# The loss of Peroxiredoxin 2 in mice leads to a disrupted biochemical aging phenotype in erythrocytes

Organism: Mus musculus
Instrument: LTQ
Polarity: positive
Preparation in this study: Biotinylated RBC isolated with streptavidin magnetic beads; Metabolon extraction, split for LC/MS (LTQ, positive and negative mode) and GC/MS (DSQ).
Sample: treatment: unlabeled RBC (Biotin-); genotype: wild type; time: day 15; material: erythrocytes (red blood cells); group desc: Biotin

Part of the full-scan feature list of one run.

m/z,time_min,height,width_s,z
261.9,0.66,1.3e4,2,-
178.1,0.66,1.3e4,2,-
113.1,0.66,1.3e4,3,-
419.5,0.66,1.2e4,3,-
413.9,0.66,1.2e4,3,-
233.0,0.66,1.2e4,2,-
300.0,0.66,1.1e4,2,-
522.7,0.66,1.1e4,1,-
306.0,0.66,1.1e4,2,-
272.1,0.66,1.1e4,2,-
254.1,0.66,9.9e3,2,-
387.9,0.66,9.5e3,1,-
319.3,0.66,7.9e3,2,-
439.9,0.66,7.6e3,3,-
519.8,0.66,7.6e3,3,-
393.0,0.66,7.5e3,2,-
351.1,0.66,7.0e3,6,-
465.8,0.66,6.7e3,3,-
349.1,0.66,6.1e3,3,-
172.1,0.66,2.8e4,4,-
216.1,0.66,2.6e4,2,-
232.0,0.66,1.5e4,1,-
273.0,0.66,1.1e4,3,-
336.1,0.66,1.0e4,3,-
443.7,0.66,1.0e4,2,-
330.0,0.66,1.0e4,2,-
142.3,0.66,8.6e3,3,-
405.7,0.66,8.0e3,2,-
110.1,0.66,6.2e3,3,-
126.1,0.67,5.9e4,2,-
308.0,0.67,3.4e4,2,-
224.0,0.67,2.6e4,2,-
309.1,0.67,2.4e4,2,-
160.1,0.67,1.7e4,2,-
382.9,0.67,1.4e4,2,-
293.1,0.67,1.4e4,2,-
323.3,0.67,1.1e4,2,-
518.9,0.67,8.5e3,3,-
383.8,0.67,5.3e4,2,-
184.1,0.67,5.2e4,2,-
